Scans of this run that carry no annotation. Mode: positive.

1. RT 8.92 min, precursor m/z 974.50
peak_mz = [789.2687,806.2983,807.2764,951.4756,952.2399,952.4895,952.5837,953.5587,954.5640,955.2430,955.5791,956.5803,957.5508,958.5760,961.5812,961.8996,964.4432,965.4564,966.4581,971.3785,972.3778]
h = [54,49,41,60,81,43,54,51,42,56,45,58,69,64,52,44,162,89,41,1000,659]

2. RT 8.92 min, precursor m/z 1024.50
peak_mz = [989.2759,989.6111,989.9421,995.2597,996.5940,1001.5889,1003.5989,1007.5871,1009.3187,1010.3193,1011.3152,1014.4899,1015.0083,1015.3980,1015.5085,1016.4022,1017.3987,1018.5964,1019.5927,1020.6086,1020.9724,1021.6180]
h = [283,223,162,182,199,207,204,197,865,373,350,435,464,1000,315,750,201,769,515,202,212,216]

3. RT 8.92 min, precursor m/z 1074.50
peak_mz = [1052.7706,1053.0179,1053.2690,1053.5181,1053.7688,1054.0139,1054.2698,1062.6345,1063.0139,1063.2725,1063.5269,1063.6208,1063.7791,1064.0277,1064.2820,1064.5323,1064.7722,1067.5765,1068.0223,1068.5762,1069.5427,1072.7697]
h = [308,632,875,982,418,475,275,903,532,902,1000,403,724,553,470,275,201,763,199,510,281,210]

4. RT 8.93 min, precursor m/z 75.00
peak_mz = [53.0015,55.0523,56.0469,57.0398,58.8682,58.8956,59.0494,60.0626,60.0811,61.0365,69.0420,70.0629,72.0775]
h = [63,68,43,43,40,68,1000,130,44,148,219,67,98]

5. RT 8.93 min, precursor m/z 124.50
peak_mz = [58.0642,59.0471,59.0719,65.0378,70.0650,72.0776,73.0644,77.0371,79.0539,91.0525,93.0573,107.0781,108.0797,109.0084,109.0695,111.0758,114.0908,116.0625,118.0847,119.0858,121.0273,122.0952]
h = [559,454,198,240,142,122,303,172,138,166,125,111,149,96,84,92,87,88,1000,99,260,110]

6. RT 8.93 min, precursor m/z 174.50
peak_mz = [73.0636,81.0684,84.9596,91.0544,93.0675,103.0372,105.0709,107.0485,107.0848,115.0556,119.0872,121.0300,131.0817,132.0844,135.0442,135.0985,149.0241,157.0915,158.0953,162.1129,163.0405,172.1019]
h = [239,239,239,245,359,286,366,297,257,284,240,285,282,259,621,446,724,282,277,1000,491,258]

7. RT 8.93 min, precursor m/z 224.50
peak_mz = [77.0366,91.0521,117.0634,129.0670,130.0313,141.0057,149.0212,159.0643,165.0536,173.0804,179.0688,188.0720,193.0848,201.0447,201.1017,205.1587,206.1576,214.0903,217.1045,219.0526,220.1829,222.1107]
h = [263,248,234,234,374,295,809,590,618,240,765,522,972,316,235,1000,268,222,327,541,404,237]

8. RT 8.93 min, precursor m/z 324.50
peak_mz = [87.0438,89.0603,112.8961,120.0822,133.0881,159.0929,177.1134,185.1246,199.1233,241.0933,265.1678,275.2044,301.1393,302.1478,307.1619,309.1937,310.1959,311.2176,313.1550,317.1154,318.1346,318.2016]
h = [188,574,185,293,1000,259,431,285,188,223,251,237,526,223,197,198,334,190,191,403,192,431]

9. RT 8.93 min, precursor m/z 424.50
peak_mz = [69.0333,87.0440,89.0602,120.0823,133.0867,149.0264,155.0724,175.0961,177.1100,207.0336,221.0859,221.1302,249.1259,261.1374,399.2616,400.2565,404.2404,412.7467,413.2503,414.2068,415.2489,421.2549]
h = [156,189,703,311,843,164,197,202,298,201,289,1000,441,149,147,184,486,402,332,279,417,433]

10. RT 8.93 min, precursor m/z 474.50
peak_mz = [89.0598,133.0871,147.0649,177.1129,221.0845,295.1045,341.0186,342.0232,369.1213,429.0880,430.0877,431.0931,443.2850,444.2987,445.1209,446.1220,447.1186,452.1579,453.1832,459.1664,459.2757,462.1459]
h = [357,603,312,323,354,275,951,297,317,639,358,364,526,267,1000,414,359,762,351,279,268,322]

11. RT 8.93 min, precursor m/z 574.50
peak_mz = [89.0584,133.0865,177.1095,542.2846,542.7778,543.2863,545.3190,550.7963,553.2808,553.8335,554.3315,561.2574,562.3477,562.8430,563.2467,564.3589,564.7924,565.3563,567.3439,569.3151,570.3333,572.3541]
h = [707,1000,585,654,362,361,615,384,308,737,593,416,646,458,290,844,355,333,375,795,314,377]

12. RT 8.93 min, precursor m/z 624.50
peak_mz = [133.0866,355.0710,356.0756,357.0702,591.3672,604.0512,604.3590,605.3670,606.3442,606.8300,608.3828,609.3159,609.3798,610.1824,611.1849,612.1821,612.3560,613.1949,613.4067,615.2576,618.3508,619.3904]
h = [198,478,195,167,318,185,527,180,392,163,1000,157,390,796,485,330,163,188,185,217,191,213]

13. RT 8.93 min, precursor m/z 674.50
peak_mz = [120.0817,133.0869,177.1097,253.1209,382.1768,497.2010,610.7538,611.2511,611.7548,635.3900,652.4148,653.4207,654.2667,654.4150,654.7654,655.2725,657.3674,658.3631,663.2719,663.7723,664.2735,669.3072]
h = [736,319,293,786,143,235,534,498,178,287,898,407,256,157,213,245,254,152,1000,882,337,285]

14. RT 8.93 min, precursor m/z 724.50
peak_mz = [133.0857,177.1114,698.7912,699.2899,701.3951,702.4006,713.3405,714.3401,717.3702,718.3753,719.3841,720.3878]
h = [66,54,70,54,123,55,112,48,1000,324,255,84]

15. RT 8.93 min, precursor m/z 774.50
peak_mz = [757.3617,758.3685,759.3662,761.3911,762.3947,763.4033,764.4091]
h = [213,87,44,1000,387,256,81]

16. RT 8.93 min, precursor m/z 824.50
peak_mz = [801.3906,802.3945,803.3923,804.3962,807.4677,808.4789,824.4897]
h = [1000,363,199,64,102,55,336]

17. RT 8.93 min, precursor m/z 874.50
peak_mz = [675.2219,692.2523,693.2526,850.5236,851.0197,853.5236,854.5099,857.0293,857.3305,858.3370,858.8651,859.3427,860.3488,862.5126,863.5230,864.4250,868.1072,868.5079,869.5026,871.5259,872.5372,872.8754]
h = [82,221,73,65,57,56,52,53,1000,495,52,216,73,59,75,56,54,184,72,55,79,70]

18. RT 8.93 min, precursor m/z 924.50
peak_mz = [895.2375,900.8853,902.3063,904.5224,905.2223,905.5433,906.0707,906.5308,908.5353,909.2280,909.5623,909.8905,910.5619,913.5467,914.5677,914.8882,915.2267,915.5682,915.8781,917.2559,919.5592,921.4738]
h = [407,403,374,821,364,582,475,417,518,359,653,530,541,436,520,630,1000,532,396,538,461,408]

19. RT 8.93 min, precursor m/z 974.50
peak_mz = [789.2679,806.2966,946.5920,947.2567,951.4937,951.9208,952.2671,952.5818,953.5777,956.5739,957.5786,961.5831,964.4466,965.4547,971.3735,972.3741]
h = [50,61,57,45,46,51,64,98,45,50,45,54,93,43,1000,612]

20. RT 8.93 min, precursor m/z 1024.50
peak_mz = [984.2881,989.6179,1001.5925,1002.6005,1009.3315,1010.3295,1011.3431,1011.5885,1011.9339,1014.5139,1015.0190,1015.4042,1015.5117,1016.4033,1016.6436,1017.4088,1018.2546,1018.5990,1019.6035,1020.6072,1021.2916,1021.5936]
h = [188,192,309,164,636,715,296,178,200,356,396,1000,315,423,177,228,194,793,417,201,205,290]

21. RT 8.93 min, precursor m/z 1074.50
peak_mz = [1045.6147,1052.7750,1053.0212,1053.2738,1053.5222,1053.7727,1054.0189,1058.3085,1062.5149,1062.6329,1063.0162,1063.2761,1063.5295,1063.6417,1063.7834,1064.0222,1064.2863,1064.6395,1067.5883,1068.5735,1069.2704,1069.5439]
h = [329,390,837,923,896,603,470,205,199,762,566,836,1000,419,896,713,374,198,876,458,237,217]

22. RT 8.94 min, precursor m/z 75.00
peak_mz = [51.0225,53.0029,53.0385,55.0529,58.0310,59.0508,60.0463,60.0806,61.0378,67.0508,69.0449,70.0637]
h = [46,75,75,44,80,1000,84,101,144,76,264,68]

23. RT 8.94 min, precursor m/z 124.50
peak_mz = [55.0534,58.0642,59.0478,59.0714,65.0379,70.0630,72.0793,73.0632,77.0375,79.0527,80.0532,91.0544,93.0585,101.0670,108.0813,109.0834,114.0906,118.0848,119.0868,120.0813,121.0260,122.0916]
h = [83,479,307,144,171,110,104,333,107,93,64,215,79,69,85,95,130,1000,125,119,188,83]

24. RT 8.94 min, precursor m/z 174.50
peak_mz = [73.0636,84.0800,91.0522,93.0656,115.0552,117.0610,123.1145,130.0707,133.0638,135.0427,135.1033,149.0220,151.1091,153.1255,157.0838,158.0923,160.0977,162.0538,162.1110,163.0368,163.1230,170.0916]
h = [271,209,237,165,183,180,177,209,188,374,317,959,204,212,280,173,261,340,1000,349,317,202]

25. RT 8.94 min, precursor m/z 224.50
peak_mz = [77.0374,91.0542,118.0662,129.0710,130.0315,130.0666,141.0072,145.1009,149.0226,158.0287,159.0648,159.0911,165.0547,177.0553,179.0695,188.0699,193.0856,201.0469,205.1582,217.1086,219.0560,220.1810]
h = [172,224,197,186,215,179,321,198,626,168,163,213,422,172,508,329,762,250,1000,212,387,306]

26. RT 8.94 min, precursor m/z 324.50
peak_mz = [89.0603,111.1164,112.8976,120.0807,131.0818,133.0868,169.0910,177.1130,188.0677,197.9258,221.1360,228.0940,237.1519,283.1083,301.1412,307.1631,311.1881,313.1579,317.1186,318.1983,318.7012,321.1294]
h = [766,251,394,403,258,1000,250,428,282,235,345,231,406,282,693,281,248,422,298,368,309,310]

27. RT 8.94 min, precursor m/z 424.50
peak_mz = [87.0440,89.0590,120.0791,133.0852,155.0706,177.1106,207.0339,221.1292,249.1230,399.2587,401.1930,404.2339,404.7330,405.2366,409.1906,412.7480,413.2470,414.2033,415.2036,415.2515,421.2554,421.7608]
h = [158,464,128,641,131,373,110,470,173,129,191,1000,380,159,136,848,443,242,134,184,514,190]

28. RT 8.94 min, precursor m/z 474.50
peak_mz = [89.0584,133.0849,147.0653,221.0846,295.1029,341.0171,342.0181,369.1157,429.0840,430.0868,443.2809,444.2821,445.1184,446.1158,447.1142,451.1911,452.1587,457.2589,458.2857,459.2816,462.1483,465.2688]
h = [260,506,322,315,287,882,404,290,707,414,685,248,1000,334,305,272,498,260,264,314,266,247]

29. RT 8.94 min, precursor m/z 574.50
peak_mz = [89.0582,133.0858,177.1112,542.2798,542.7864,543.2917,543.8097,545.3207,545.8222,547.3314,550.8035,553.8328,554.3326,560.3200,561.2638,562.3430,564.3588,565.2806,567.3449,569.3086,570.3468,572.3652]
h = [594,877,458,794,442,301,294,529,308,356,620,1000,603,456,354,721,887,526,302,610,397,322]

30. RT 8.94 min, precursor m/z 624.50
peak_mz = [133.0860,221.0857,355.0679,356.0727,587.3282,591.3582,604.0556,604.3719,605.3444,606.3447,608.3838,609.3885,610.1870,611.1814,611.2985,612.1833,613.1802,613.3596,614.3593,617.4729,618.3334,620.3716]
h = [264,190,641,218,179,234,179,430,215,355,882,314,1000,644,231,389,194,371,194,180,187,214]

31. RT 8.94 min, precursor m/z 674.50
peak_mz = [89.0589,120.0803,133.0856,177.1107,253.1186,254.1212,382.1755,497.1972,610.7520,611.2511,635.3863,652.4132,653.4150,654.2650,654.7596,655.2677,657.3636,663.2713,663.7736,664.2734,669.3099]
h = [181,863,447,341,761,147,134,201,439,488,295,798,261,188,196,153,366,1000,844,376,342]

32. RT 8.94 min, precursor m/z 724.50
peak_mz = [133.0877,177.1125,698.7937,701.3972,702.4030,713.3373,714.3412,717.3710,718.3742,719.3870,720.3989]
h = [66,61,46,151,65,112,51,1000,341,246,73]

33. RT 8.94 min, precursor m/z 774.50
peak_mz = [757.3676,758.3704,759.3684,761.3981,762.4009,763.4076,764.4207]
h = [220,86,41,1000,374,234,73]

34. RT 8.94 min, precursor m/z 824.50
peak_mz = [801.3887,802.3923,803.3937,804.3934,807.4618,808.4774,821.5007]
h = [1000,422,214,60,196,98,51]

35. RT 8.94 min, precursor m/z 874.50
peak_mz = [675.2357,692.2504,693.2526,850.5292,851.0258,852.5092,853.0233,853.5215,857.3339,858.3376,859.3301,859.5152,863.5283,864.4046,864.5172,865.5085,868.4966,868.7822,869.4980,870.5193,872.5334,874.4904]
h = [76,150,72,56,83,53,53,82,1000,498,205,53,78,53,63,54,177,52,126,52,84,53]

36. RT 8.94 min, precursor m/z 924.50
peak_mz = [901.3304,901.5400,904.4781,905.5079,906.5576,908.2230,909.5538,909.8871,910.2253,910.5567,911.2101,911.5536,912.5433,914.5567,914.9050,915.2243,915.5511,917.2525,919.0542,919.5598,920.5577,922.5494]
h = [333,277,1000,807,314,303,501,417,428,439,294,351,361,367,331,455,461,610,301,497,306,301]

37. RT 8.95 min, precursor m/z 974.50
peak_mz = [789.2753,790.2706,806.2999,807.2910,946.5870,947.2590,951.4725,951.9277,952.2522,952.5849,952.9360,953.2728,956.5909,957.2691,957.5666,959.5786,961.2554,961.5870,964.4526,965.4536,971.3818,972.3781]
h = [69,52,88,53,69,48,128,60,109,141,63,48,71,58,114,62,53,60,169,91,1000,696]

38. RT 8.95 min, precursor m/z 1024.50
peak_mz = [983.2751,989.2797,1000.9504,1001.5904,1006.9335,1007.5938,1009.3141,1010.3304,1011.2990,1014.4999,1015.0068,1015.3892,1015.4906,1015.9894,1016.4038,1016.9428,1018.6017,1019.5856,1020.6268,1021.3018,1021.5931,1022.5804]
h = [206,200,204,290,229,209,802,400,214,485,482,1000,314,222,720,203,564,297,253,203,203,203]

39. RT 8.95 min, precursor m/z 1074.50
peak_mz = [1052.7697,1053.0146,1053.2679,1053.5160,1053.7656,1054.0266,1054.2827,1058.5140,1058.7637,1062.6208,1063.0156,1063.2715,1063.5312,1063.7743,1064.0193,1064.2794,1064.5308,1067.5782,1068.5804,1069.5813,1071.4315,1072.4720]
h = [231,442,831,698,343,213,155,144,136,667,328,580,1000,628,463,263,155,585,591,214,203,195]

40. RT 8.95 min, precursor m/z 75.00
peak_mz = [53.0025,56.0486,58.0646,59.0547,60.0460,60.0604,60.0807,61.0413,69.0455,70.0651,72.0821,73.0627]
h = [93,64,54,1000,45,44,99,205,307,47,78,48]

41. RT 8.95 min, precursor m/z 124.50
peak_mz = [57.0663,58.0638,59.0483,59.0716,65.0366,70.0633,72.0806,73.0634,77.0377,89.0560,91.0531,92.0489,97.0633,102.0890,108.0795,114.0926,115.0539,118.0847,119.0886,121.0282,121.0828,122.0977]
h = [63,527,229,64,131,91,113,176,91,63,173,62,66,68,104,113,63,1000,188,123,86,74]

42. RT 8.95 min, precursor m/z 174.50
peak_mz = [59.0482,70.0643,73.0642,77.0385,81.0685,84.9589,91.0525,105.0689,107.0494,118.0839,121.0276,133.0623,135.0431,135.1019,146.0863,149.0212,158.0932,162.0524,162.1114,163.0411,163.1189,172.1113]
h = [241,190,272,178,195,244,330,261,200,200,192,218,379,264,210,490,231,229,1000,265,278,285]

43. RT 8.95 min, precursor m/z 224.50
peak_mz = [77.0391,91.0541,93.0693,118.0661,132.0804,141.0091,145.1022,146.0611,149.0244,159.0918,160.0832,165.0563,173.0722,179.0711,180.0763,188.0715,193.0867,205.1606,217.1068,219.0595,220.1832,221.0834]
h = [315,304,317,212,232,285,262,226,1000,400,227,357,290,674,242,396,752,772,221,558,289,244]

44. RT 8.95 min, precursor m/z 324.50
peak_mz = [59.0606,89.0604,98.9837,111.1183,112.8952,120.0793,133.0860,153.0479,174.9933,177.1152,183.1096,239.0671,269.1434,283.1825,301.1049,301.1394,307.1405,313.1034,315.1393,317.1155,318.2013,319.1357]
h = [323,844,291,290,401,584,1000,295,421,423,370,306,309,346,297,596,285,424,410,413,460,354]

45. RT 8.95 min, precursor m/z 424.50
peak_mz = [89.0589,133.0860,155.0708,177.1112,219.1236,221.1314,239.1495,241.1371,249.1242,263.1508,285.1654,401.2004,404.2352,404.7353,405.2374,409.1886,412.7491,413.2505,413.7531,415.2507,421.2597,421.7640]
h = [420,729,139,389,110,402,107,104,129,137,112,136,1000,413,175,151,986,602,149,216,536,162]

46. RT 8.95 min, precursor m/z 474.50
peak_mz = [89.0607,133.0879,147.0654,177.1104,221.0862,295.1051,341.0201,342.0242,343.0164,369.1281,429.0931,430.0928,443.2837,445.1211,446.1262,447.1241,452.1628,453.1751,457.2675,459.2845,460.3037,465.2724]
h = [327,647,305,318,320,233,864,326,288,270,818,321,759,1000,326,302,410,236,413,257,252,366]

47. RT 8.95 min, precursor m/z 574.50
peak_mz = [89.0580,133.0846,177.1122,239.1504,542.2834,542.7863,543.2939,545.3173,547.3281,550.7986,551.3060,553.2523,553.8287,554.3338,555.2794,561.2634,562.3447,564.3547,566.3536,567.3376,569.2994,570.3419]
h = [355,775,545,255,625,375,323,386,259,326,392,549,579,361,242,396,917,1000,282,546,580,293]

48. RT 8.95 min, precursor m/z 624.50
peak_mz = [133.0847,281.0523,355.0709,356.0714,587.3314,588.3478,591.3604,604.0513,604.3527,605.3549,606.3381,606.8441,608.3771,609.3803,610.1830,611.1842,612.1827,613.1844,613.3448,615.3156,617.3625,622.3793]
h = [243,212,604,255,225,211,257,245,556,208,333,211,1000,368,905,666,409,216,399,302,224,198]

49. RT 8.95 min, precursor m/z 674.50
peak_mz = [120.0819,133.0877,177.1098,253.1215,254.1223,382.1727,497.2030,610.7501,611.2506,612.2433,635.3813,652.4138,653.4163,654.2635,654.7599,655.2739,657.3521,663.2730,663.7745,664.2719,669.3114]
h = [993,337,325,872,166,296,260,399,651,202,282,837,376,345,223,246,377,1000,890,434,331]

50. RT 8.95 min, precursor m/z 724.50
peak_mz = [133.0878,177.1122,698.7917,699.2906,701.3993,702.3984,710.4338,713.3394,717.3723,718.3753,719.3873,720.3907]
h = [72,59,78,53,169,59,42,136,1000,345,215,97]

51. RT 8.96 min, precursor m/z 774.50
peak_mz = [757.3690,758.3665,761.3962,762.4008,763.4112,764.4197]
h = [177,87,1000,360,224,80]

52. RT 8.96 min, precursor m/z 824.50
peak_mz = [801.3900,802.3965,803.3906,804.3963,807.4655,808.4684,809.4761,821.5009]
h = [1000,380,200,65,233,121,52,43]

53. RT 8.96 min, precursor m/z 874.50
peak_mz = [675.2287,692.2524,850.5182,851.0223,852.5101,853.2751,853.5160,856.5060,857.0133,857.3275,858.3324,859.3260,863.2047,863.5224,865.4886,868.4449,868.5185,869.5151,870.5120,871.5363,872.5388,874.5114]
h = [85,218,81,76,67,62,89,87,65,1000,479,245,85,107,87,79,129,117,75,79,72,65]

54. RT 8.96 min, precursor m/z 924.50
peak_mz = [900.8842,902.0369,904.5542,905.5497,906.5202,908.8810,909.5577,909.8953,910.2395,910.5579,913.5442,914.2353,914.5503,914.8950,915.2242,915.5483,915.8975,917.2554,918.2652,918.5623,919.5629,922.5551]
h = [479,504,454,724,716,464,865,726,785,480,523,515,827,673,1000,865,676,610,636,474,645,756]

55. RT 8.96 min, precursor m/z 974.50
peak_mz = [806.3007,946.5875,946.9146,947.5845,951.4690,951.9199,952.2577,952.5858,952.9193,953.2582,953.5488,956.5850,956.9232,957.5456,959.5839,961.5994,964.4469,965.4936,966.5882,969.2573,971.3798,972.3765]
h = [76,66,54,59,66,92,101,124,85,53,68,80,67,69,74,62,89,145,63,57,1000,692]

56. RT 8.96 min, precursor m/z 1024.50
peak_mz = [989.6152,999.2571,1001.5815,1002.5928,1009.3177,1010.3239,1010.5413,1011.5970,1014.5076,1014.9962,1015.4037,1015.5063,1016.3961,1016.6143,1017.4073,1017.6070,1018.5984,1019.5873,1019.9750,1020.6245,1021.2974,1021.5998]
h = [308,248,358,325,418,530,241,265,537,814,1000,248,689,278,252,351,894,689,276,452,257,266]

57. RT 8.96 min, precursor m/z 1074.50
peak_mz = [1052.7646,1053.0192,1053.2651,1053.5195,1053.7639,1054.0165,1054.2712,1062.6165,1063.0088,1063.2721,1063.5233,1063.6339,1063.7692,1064.0215,1064.2642,1066.9883,1067.5800,1068.0148,1068.5752,1069.6010,1071.4220,1072.4718]
h = [317,618,917,943,426,223,205,759,499,620,924,360,692,520,360,184,1000,188,508,289,333,257]

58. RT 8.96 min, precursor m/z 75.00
peak_mz = [53.0030,53.0365,58.0294,58.9976,59.0501,60.0814,61.0349,62.0183,65.0372,67.0532,69.0455,70.0642,72.0813]
h = [80,52,97,69,1000,157,129,43,80,81,236,47,51]

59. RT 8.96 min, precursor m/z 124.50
peak_mz = [51.0215,55.0537,58.0645,59.0485,59.0699,65.0380,70.0641,72.0789,73.0644,77.0370,86.0957,91.0529,93.0573,100.0734,106.0683,107.0768,109.0092,114.0919,115.0619,118.0851,119.0894,121.0311]
h = [61,80,464,350,284,212,129,108,211,97,67,115,100,108,81,81,89,73,83,1000,91,172]

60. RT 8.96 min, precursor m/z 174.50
peak_mz = [73.0662,84.9600,91.0550,95.0508,103.0394,105.0739,115.0538,123.0796,130.0649,135.0430,135.1013,149.0245,157.0916,158.0889,159.0799,162.0549,162.1126,163.0379,163.1160,170.0999,171.0954,171.1508]
h = [241,263,412,223,301,333,251,215,228,699,239,923,264,237,265,255,1000,438,248,424,222,253]

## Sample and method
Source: Homo sapiens
MS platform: TripleTOF 5600+
Study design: Serum metabolomics of patients with non-alcoholic steatohepatitis (NASH) and patients with hepatocellular carcinoma arising on a NASH background (NASH-HCC). The study looks for metabolites and pathways that separate the two groups.
Sample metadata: material: serum; method: SWATH positive mode; clinical group: NASH with hepatocellular carcinoma
Study: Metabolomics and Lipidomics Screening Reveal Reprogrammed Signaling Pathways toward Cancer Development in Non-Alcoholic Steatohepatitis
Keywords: NASH, HCC, Cancer, Metabolomics
